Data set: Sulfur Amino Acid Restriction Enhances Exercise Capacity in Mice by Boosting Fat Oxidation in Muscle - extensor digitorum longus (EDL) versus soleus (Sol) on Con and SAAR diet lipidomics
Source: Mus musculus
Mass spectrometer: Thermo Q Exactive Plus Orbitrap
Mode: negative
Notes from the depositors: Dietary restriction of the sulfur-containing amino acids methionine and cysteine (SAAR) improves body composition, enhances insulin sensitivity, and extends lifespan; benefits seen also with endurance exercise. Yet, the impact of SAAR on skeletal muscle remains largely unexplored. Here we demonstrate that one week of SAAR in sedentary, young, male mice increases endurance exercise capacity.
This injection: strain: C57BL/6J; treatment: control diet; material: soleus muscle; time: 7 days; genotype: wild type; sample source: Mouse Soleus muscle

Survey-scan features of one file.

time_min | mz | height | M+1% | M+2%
11.41 | 851.585 | 1.3e5 | 33 | -
11.43 | 626.272 | 5.2e5 | 33 | -
11.43 | 655.422 | 3.0e5 | 44 | -
11.43 | 389.270 | 2.9e5 | 27 | -
11.43 | 425.364 | 1.2e5 | - | -
11.43 | 465.009 | 1.1e5 | - | -
11.45 | 481.463 | 1.7e5 | 30 | -
11.48 | 355.286 | 5.8e5 | - | -
11.48 | 969.861 | 3.5e5 | 70 | 25
11.48 | 539.505 | 3.3e5 | 37 | -
11.48 | 908.603 | 2.9e5 | 57 | -
11.48 | 433.255 | 2.3e5 | - | -
11.48 | 221.843 | 2.1e5 | - | -
11.48 | 430.090 | 1.8e5 | - | -
11.48 | 432.087 | 1.7e5 | - | -
11.48 | 561.488 | 1.5e5 | - | -
11.48 | 327.207 | 1.1e5 | - | -
11.50 | 311.296 | 8.1e5 | 20 | -
11.50 | 607.422 | 1.5e5 | - | -
11.52 | 466.073 | 2.9e5 | 27 | 68
11.52 | 593.515 | 1.9e5 | - | -
11.52 | 802.503 | 1.5e5 | 50 | -
11.52 | 782.498 | 1.4e5 | 56 | -
11.55 | 307.265 | 9.6e5 | 21 | -
11.55 | 219.845 | 3.1e5 | - | -
11.55 | 201.802 | 2.2e5 | - | -
11.55 | 403.264 | 1.6e5 | 37 | -
11.57 | 369.301 | 6.1e5 | 24 | -
11.57 | 509.458 | 2.7e5 | 41 | -
11.57 | 343.264 | 1.3e5 | - | -
11.57 | 931.594 | 1.2e5 | - | -
11.59 | 778.504 | 5.3e5 | 45 | -
11.59 | 867.519 | 1.7e5 | 54 | -
11.59 | 425.307 | 1.2e5 | - | -
11.62 | 479.447 | 7.3e5 | 34 | -
11.64 | 339.302 | 1.4e5 | - | -
11.66 | 623.527 | 2.4e5 | 42 | -
11.66 | 745.503 | 1.2e5 | 51 | -
11.66 | 411.385 | 1.1e5 | - | -
11.69 | 806.534 | 5.2e5 | 52 | 14
11.69 | 565.521 | 2.3e5 | 39 | -
11.69 | 523.401 | 1.5e5 | 30 | -
11.71 | 734.311 | 3.4e5 | 37 | -
11.71 | 872.567 | 1.8e5 | 46 | -
11.74 | 345.280 | 9.2e5 | 27 | -
11.74 | 876.598 | 7.2e5 | 52 | 19
11.74 | 337.312 | 2.9e5 | 21 | -
11.74 | 595.531 | 2.2e5 | 33 | -
11.76 | 760.494 | 1.3e5 | 50 | -
11.78 | 780.516 | 1.2e5 | - | -
11.81 | 654.303 | 8.5e5 | 29 | -
11.81 | 298.284 | 1.2e5 | - | -
11.85 | 915.548 | 5.3e5 | 62 | 24
11.85 | 896.566 | 5.1e5 | 62 | -
11.85 | 918.521 | 1.3e5 | 56 | -
11.88 | 518.243 | 5.2e5 | 39 | 14
11.88 | 474.286 | 2.5e5 | - | -
11.88 | 908.602 | 2.2e5 | 68 | -
11.88 | 537.251 | 1.5e5 | 48 | -
11.88 | 455.560 | 1.3e5 | - | -
11.90 | 819.518 | 9.6e5 | 60 | -
11.90 | 771.519 | 7.1e5 | 52 | 14
11.90 | 385.169 | 3.7e5 | 25 | -
11.90 | 383.317 | 3.5e5 | 22 | -
11.90 | 439.215 | 2.6e5 | 39 | -
11.90 | 454.944 | 1.4e5 | - | -
11.90 | 911.503 | 1.2e5 | 70 | -
11.92 | 417.321 | 1.8e5 | - | -
11.92 | 903.682 | 1.6e5 | - | -
11.92 | 795.519 | 1.6e5 | - | -
11.95 | 719.487 | 2.6e5 | 46 | -
11.95 | 774.529 | 2.2e5 | 46 | -
11.95 | 353.306 | 1.4e5 | - | -
11.95 | 407.314 | 1.3e5 | - | -
11.95 | 718.575 | 1.1e5 | - | -
11.97 | 402.301 | 7.6e5 | 24 | -
11.97 | 580.112 | 2.0e5 | - | -
11.97 | 769.502 | 1.2e5 | - | -
11.97 | 677.985 | 1.1e5 | - | -
11.99 | 739.519 | 6.6e5 | 66 | -
11.99 | 567.240 | 5.8e5 | - | -
11.99 | 513.343 | 5.5e5 | - | -
11.99 | 734.310 | 4.9e5 | - | -
11.99 | 881.518 | 2.4e5 | - | -
11.99 | 523.472 | 2.3e5 | - | -
11.99 | 402.338 | 2.3e5 | - | -
11.99 | 804.518 | 2.3e5 | - | -
12.02 | 416.317 | 6.4e5 | - | -
12.02 | 470.183 | 5.2e5 | - | -
12.02 | 223.886 | 5.0e5 | - | -
12.02 | 595.530 | 3.7e5 | 40 | -
12.02 | 659.453 | 1.9e5 | - | -
12.02 | 455.353 | 1.5e5 | - | -
12.04 | 753.523 | 9.5e5 | 53 | -
12.04 | 945.573 | 9.4e5 | 95 | -
12.04 | 493.462 | 9.1e5 | - | -
12.04 | 313.217 | 8.6e5 | - | -
12.04 | 353.200 | 7.9e5 | - | -
12.04 | 455.145 | 7.8e5 | - | -
12.04 | 379.252 | 6.8e5 | - | -
12.04 | 250.054 | 6.8e5 | - | -
12.04 | 321.210 | 6.7e5 | - | -
12.04 | 283.723 | 6.1e5 | - | -
12.04 | 309.102 | 5.7e5 | - | -
12.04 | 685.395 | 5.7e5 | - | -
12.04 | 269.212 | 5.5e5 | - | -
12.04 | 581.514 | 5.4e5 | - | -
12.04 | 857.518 | 5.1e5 | - | -
12.04 | 285.206 | 4.6e5 | - | -
12.04 | 967.881 | 4.4e5 | 55 | -
12.04 | 242.176 | 2.8e5 | - | -
12.04 | 931.593 | 2.7e5 | - | -
12.04 | 441.251 | 2.5e5 | - | -
12.04 | 739.406 | 2.4e5 | - | -
12.06 | 223.028 | 8.6e5 | - | -
12.06 | 389.268 | 7.9e5 | - | -
12.06 | 565.520 | 6.9e5 | - | -
12.06 | 567.098 | 6.5e5 | - | -
12.06 | 220.147 | 6.1e5 | - | -
12.06 | 567.963 | 6.0e5 | - | -
12.06 | 828.518 | 5.4e5 | - | -
12.06 | 762.634 | 4.9e5 | - | -
12.06 | 288.031 | 4.9e5 | - | -
12.06 | 388.272 | 4.6e5 | - | -
12.06 | 563.504 | 4.4e5 | 35 | -
12.06 | 282.811 | 4.3e5 | - | -
12.06 | 997.763 | 3.9e5 | - | -
12.06 | 605.491 | 2.3e5 | - | -
12.06 | 231.087 | 1.7e5 | - | -
12.06 | 683.476 | 1.7e5 | - | -
12.06 | 687.494 | 1.3e5 | - | -
12.09 | 977.773 | 7.8e5 | 70 | -
12.09 | 279.163 | 7.2e5 | - | -
12.09 | 460.145 | 5.9e5 | - | -
12.09 | 282.807 | 5.1e5 | - | -
12.09 | 409.369 | 4.9e5 | - | -
12.09 | 323.295 | 3.5e5 | - | -
12.09 | 245.102 | 2.5e5 | - | -
12.09 | 417.212 | 1.9e5 | - | -
12.09 | 701.499 | 1.3e5 | - | -
12.11 | 468.186 | 7.2e5 | - | -
12.11 | 381.242 | 5.4e5 | - | -
12.11 | 450.096 | 5.4e5 | - | -
12.11 | 477.431 | 5.2e5 | - | -
12.11 | 236.105 | 4.9e5 | - | -
12.11 | 221.852 | 4.6e5 | - | -
12.11 | 457.143 | 4.5e5 | - | -
12.11 | 395.244 | 4.2e5 | - | -
12.11 | 965.760 | 3.5e5 | - | -
12.11 | 457.368 | 3.3e5 | - | -
12.11 | 757.612 | 3.1e5 | - | -
12.11 | 844.512 | 2.6e5 | - | -
12.11 | 835.526 | 1.4e5 | - | -
12.13 | 442.110 | 6.4e5 | - | -
12.13 | 692.401 | 5.5e5 | 25 | 45
12.13 | 384.191 | 5.4e5 | - | -
12.13 | 463.146 | 5.0e5 | - | -
12.13 | 621.546 | 3.6e5 | - | -
12.13 | 509.494 | 3.3e5 | - | -
12.13 | 579.535 | 2.1e5 | - | -
12.13 | 462.148 | 1.8e5 | - | -
12.13 | 223.850 | 1.3e5 | - | -
12.16 | 490.147 | 3.6e5 | - | -
12.16 | 219.855 | 3.6e5 | - | -
12.16 | 488.150 | 3.3e5 | - | -
12.16 | 778.503 | 2.1e5 | - | -
12.18 | 273.135 | 6.7e5 | - | -
12.18 | 341.223 | 5.4e5 | - | -
12.18 | 919.881 | 4.6e5 | 61 | -
12.18 | 655.421 | 4.0e5 | 31 | -
12.18 | 341.109 | 2.9e5 | - | -
12.18 | 615.443 | 2.3e5 | 42 | -
12.18 | 463.345 | 2.1e5 | - | -
12.18 | 958.559 | 1.8e5 | - | -
12.18 | 560.447 | 1.8e5 | - | -
12.18 | 436.206 | 1.7e5 | - | -
12.18 | 575.504 | 1.4e5 | - | -
12.18 | 257.139 | 1.4e5 | - | -
12.20 | 823.532 | 9.3e5 | 36 | -
12.20 | 671.586 | 8.6e5 | 49 | 37
12.20 | 451.343 | 4.1e5 | 46 | -
12.20 | 733.550 | 3.2e5 | - | -
12.20 | 423.384 | 2.3e5 | - | -
12.20 | 582.417 | 2.0e5 | 59 | -
12.20 | 346.283 | 2.0e5 | - | -
12.20 | 421.299 | 1.8e5 | - | -
12.20 | 227.093 | 1.1e5 | - | -
12.20 | 688.268 | 1.1e5 | - | -
12.23 | 494.400 | 7.7e5 | 48 | -
12.23 | 924.597 | 6.5e5 | 54 | -
12.23 | 806.533 | 5.4e5 | - | -
12.23 | 816.519 | 4.8e5 | 44 | -
12.23 | 734.310 | 4.2e5 | - | -
12.23 | 806.498 | 3.7e5 | 46 | -
12.23 | 859.535 | 2.4e5 | - | -
12.23 | 201.802 | 2.1e5 | - | -
12.23 | 813.599 | 1.9e5 | 56 | -
12.23 | 907.535 | 1.8e5 | 55 | -
12.23 | 621.372 | 1.5e5 | - | -
12.23 | 221.843 | 1.4e5 | - | -
12.23 | 539.501 | 1.3e5 | - | -
12.23 | 557.396 | 1.2e5 | - | -
12.25 | 883.534 | 7.3e5 | 54 | -
12.25 | 257.819 | 4.9e5 | - | -
12.25 | 666.472 | 4.8e5 | 30 | -
12.25 | 750.305 | 2.0e5 | - | -
12.25 | 908.601 | 1.8e5 | 53 | -
12.25 | 259.816 | 1.8e5 | - | -
12.25 | 484.343 | 1.3e5 | - | -
12.27 | 736.515 | 8.6e5 | 44 | 10
12.27 | 255.822 | 5.1e5 | - | -
12.27 | 295.264 | 3.8e5 | - | -
12.27 | 798.530 | 2.6e5 | 61 | -
12.27 | 793.502 | 2.6e5 | 50 | -
12.27 | 939.849 | 2.5e5 | 74 | 38
12.27 | 795.593 | 2.5e5 | 67 | 22
12.27 | 393.299 | 2.2e5 | - | -
12.27 | 596.568 | 1.3e5 | - | -
12.27 | 701.584 | 1.3e5 | 60 | -
12.27 | 987.621 | 1.2e5 | 58 | -
12.27 | 421.330 | 1.1e5 | - | -
12.30 | 815.562 | 6.3e5 | 57 | 22
12.30 | 597.564 | 4.0e5 | 41 | -
12.30 | 809.518 | 1.9e5 | - | -
12.30 | 900.596 | 1.6e5 | 58 | -
12.32 | 790.503 | 6.8e5 | 43 | 13
12.32 | 951.525 | 3.6e5 | 62 | 50
12.32 | 505.463 | 2.0e5 | 33 | -
12.32 | 359.296 | 1.2e5 | - | -
12.32 | 954.500 | 1.2e5 | - | -
12.34 | 732.295 | 5.9e5 | 35 | -
12.34 | 372.317 | 5.6e5 | - | -
12.34 | 413.217 | 2.8e5 | 29 | -
12.34 | 427.246 | 2.5e5 | 30 | 43
12.34 | 349.269 | 2.2e5 | - | -
12.34 | 369.210 | 2.2e5 | - | -
12.34 | 454.265 | 2.0e5 | 38 | -
12.34 | 600.485 | 1.9e5 | 30 | -
12.34 | 375.289 | 1.6e5 | - | -
12.34 | 496.312 | 1.5e5 | - | -
12.34 | 904.571 | 1.3e5 | 57 | -
12.34 | 469.294 | 1.2e5 | - | -
12.37 | 804.519 | 8.4e5 | 53 | -
12.37 | 640.517 | 1.6e5 | 40 | -
12.39 | 570.474 | 4.4e5 | 39 | -
12.39 | 543.455 | 4.0e5 | 42 | 28
12.39 | 639.263 | 1.3e5 | 52 | 54
12.39 | 446.328 | 1.1e5 | - | -
12.41 | 577.520 | 4.7e5 | 42 | -
12.41 | 484.306 | 4.7e5 | 30 | -
12.41 | 773.534 | 4.3e5 | 52 | 16
12.41 | 383.317 | 4.2e5 | 26 | -
12.41 | 842.535 | 2.5e5 | 63 | -
12.41 | 219.845 | 2.2e5 | - | -
12.41 | 337.236 | 1.6e5 | - | -
12.44 | 810.529 | 3.3e5 | 51 | -
12.44 | 523.510 | 1.4e5 | - | -
12.44 | 707.512 | 1.3e5 | 48 | -
12.46 | 446.364 | 7.1e5 | 31 | -
12.46 | 896.567 | 5.6e5 | 62 | 19
12.46 | 924.598 | 5.0e5 | 54 | 30
12.46 | 832.513 | 3.7e5 | 60 | -
12.46 | 422.320 | 2.3e5 | 38 | 38
12.46 | 464.294 | 1.5e5 | - | -
12.46 | 670.615 | 1.2e5 | - | -
12.48 | 820.514 | 6.4e5 | 50 | -
12.48 | 771.519 | 4.5e5 | 61 | -
12.48 | 605.377 | 2.4e5 | 43 | -
12.48 | 882.529 | 1.6e5 | - | -
12.48 | 521.374 | 1.1e5 | - | -
12.48 | 796.515 | 1.0e5 | - | -
12.51 | 816.519 | 5.3e5 | 50 | 23
12.51 | 417.301 | 3.2e5 | 28 | -
12.51 | 807.538 | 2.2e5 | - | -
12.51 | 930.586 | 2.1e5 | 59 | 28
12.51 | 655.422 | 1.9e5 | 52 | -
12.51 | 449.254 | 1.4e5 | - | -
12.51 | 997.582 | 1.4e5 | 50 | -
12.51 | 709.433 | 1.2e5 | 44 | -
12.53 | 830.534 | 4.4e5 | 49 | 11
12.53 | 880.572 | 1.5e5 | 42 | -
12.55 | 835.535 | 6.9e5 | - | -
12.55 | 844.535 | 1.4e5 | 67 | -
12.55 | 430.332 | 1.0e5 | - | -
12.58 | 365.343 | 4.2e5 | 28 | -
12.58 | 721.648 | 3.3e5 | 51 | -
12.58 | 724.622 | 3.1e5 | 38 | -
12.58 | 575.236 | 1.5e5 | 58 | -
12.58 | 940.547 | 1.4e5 | 65 | 92
12.58 | 283.413 | 1.1e5 | - | -
12.60 | 721.503 | 7.3e5 | 38 | -
12.60 | 551.504 | 2.9e5 | 36 | -
12.60 | 800.523 | 2.8e5 | 46 | -
12.60 | 780.593 | 2.0e5 | 27 | -
12.60 | 697.603 | 2.0e5 | - | -
12.60 | 635.563 | 1.8e5 | 45 | -
12.60 | 858.530 | 1.8e5 | - | -
12.60 | 364.322 | 1.2e5 | - | -
12.60 | 414.302 | 1.2e5 | - | -
12.62 | 434.309 | 7.3e5 | 28 | -
12.62 | 846.530 | 4.2e5 | 53 | -
12.62 | 411.348 | 2.8e5 | 35 | -
12.62 | 794.498 | 1.6e5 | 42 | -
12.62 | 829.571 | 1.2e5 | - | -
12.65 | 734.311 | 6.3e5 | 27 | -
12.65 | 951.576 | 5.4e5 | 59 | 40
12.65 | 379.283 | 4.3e5 | 24 | -
12.65 | 975.621 | 2.9e5 | 58 | -
12.65 | 978.595 | 2.3e5 | 71 | 24
12.65 | 375.291 | 1.7e5 | - | -
12.65 | 537.416 | 1.7e5 | - | -
12.65 | 737.285 | 1.3e5 | - | -
12.65 | 821.608 | 1.1e5 | - | -
12.67 | 397.332 | 8.6e5 | - | -
12.67 | 521.494 | 6.7e5 | 34 | -
12.67 | 750.305 | 2.2e5 | 36 | -
12.67 | 675.268 | 1.5e5 | - | -
12.67 | 335.296 | 1.4e5 | - | -
12.67 | 900.599 | 1.2e5 | - | -
12.67 | 648.249 | 1.1e5 | - | -
12.67 | 658.278 | 1.1e5 | - | -
12.69 | 717.572 | 8.7e5 | - | -
12.69 | 841.577 | 3.2e5 | 66 | -
12.69 | 670.562 | 1.1e5 | - | -
12.72 | 607.567 | 2.3e5 | 44 | -
12.72 | 665.573 | 1.7e5 | 50 | -
12.72 | 753.532 | 1.2e5 | - | -
12.72 | 251.165 | 1.1e5 | - | -
12.74 | 504.349 | 5.6e5 | 40 | -
12.74 | 774.507 | 4.7e5 | 60 | 18
12.74 | 911.523 | 1.4e5 | - | -
12.74 | 966.564 | 1.2e5 | - | -
12.74 | 888.577 | 1.2e5 | 47 | -
12.76 | 829.521 | 6.7e5 | - | -
12.76 | 549.416 | 4.5e5 | 41 | -
12.76 | 924.597 | 3.7e5 | 52 | -
12.76 | 223.028 | 2.6e5 | - | -
12.76 | 637.578 | 2.4e5 | 55 | -
12.76 | 418.296 | 1.8e5 | - | -
12.76 | 805.477 | 1.6e5 | - | -
12.76 | 910.358 | 1.3e5 | - | -
12.76 | 908.360 | 1.2e5 | - | -
12.76 | 612.412 | 1.2e5 | - | -
12.79 | 732.590 | 1.9e5 | 42 | -
12.79 | 313.079 | 1.3e5 | - | -
12.79 | 705.571 | 1.2e5 | - | -
12.81 | 353.343 | 6.5e5 | - | -
12.81 | 850.538 | 2.6e5 | 52 | 23
12.81 | 644.242 | 2.3e5 | 28 | -
12.81 | 254.249 | 2.2e5 | - | -
12.81 | 439.416 | 1.2e5 | - | -
12.81 | 826.539 | 1.1e5 | - | -
12.83 | 732.295 | 2.6e5 | 39 | -
12.83 | 323.296 | 2.3e5 | - | -
12.83 | 425.364 | 2.0e5 | - | -
12.83 | 943.553 | 1.2e5 | - | -
12.83 | 377.086 | 1.2e5 | - | -
12.83 | 683.510 | 1.2e5 | - | -
12.83 | 519.348 | 1.0e5 | - | -
12.86 | 758.477 | 2.5e5 | - | -
12.86 | 398.336 | 2.4e5 | - | -
12.86 | 991.552 | 2.2e5 | 67 | -
12.86 | 471.442 | 2.1e5 | 37 | -
12.86 | 908.601 | 1.6e5 | - | -
12.86 | 862.594 | 1.4e5 | - | -
12.86 | 425.400 | 1.2e5 | - | -
12.86 | 523.473 | 1.2e5 | - | -
12.88 | 967.553 | 4.6e5 | 81 | 29
12.88 | 379.358 | 3.8e5 | 26 | -
12.88 | 354.346 | 1.9e5 | - | -
12.88 | 634.296 | 1.5e5 | - | -
12.88 | 831.559 | 1.3e5 | - | -
12.88 | 894.502 | 1.3e5 | - | -
12.88 | 719.619 | 1.2e5 | - | -
12.88 | 765.503 | 1.1e5 | - | -
12.90 | 812.501 | 6.1e5 | 47 | 37
12.90 | 870.548 | 3.5e5 | 50 | -
12.90 | 837.321 | 1.5e5 | - | -
12.90 | 800.522 | 1.5e5 | - | -
12.90 | 486.359 | 1.3e5 | - | -
12.93 | 794.534 | 2.6e5 | - | -
12.93 | 790.632 | 1.9e5 | - | -
12.93 | 890.552 | 1.4e5 | 53 | -
12.93 | 664.292 | 1.3e5 | - | -
12.93 | 659.550 | 1.3e5 | - | -
12.93 | 714.508 | 1.2e5 | - | -
12.95 | 778.594 | 2.5e5 | - | -
12.95 | 894.547 | 1.2e5 | 87 | -
12.97 | 550.333 | 3.7e5 | 49 | -
12.97 | 652.287 | 2.7e5 | 35 | -
12.97 | 779.295 | 2.4e5 | 33 | -
12.97 | 658.277 | 2.3e5 | - | -
12.97 | 565.520 | 2.1e5 | 39 | -
12.97 | 764.498 | 1.9e5 | - | -
12.97 | 753.451 | 1.2e5 | - | -
13.00 | 627.500 | 6.0e5 | 45 | -
13.00 | 411.348 | 2.6e5 | - | -
13.00 | 965.760 | 2.3e5 | 59 | -
13.00 | 675.269 | 1.1e5 | - | -
13.02 | 856.511 | 8.3e5 | 57 | 15
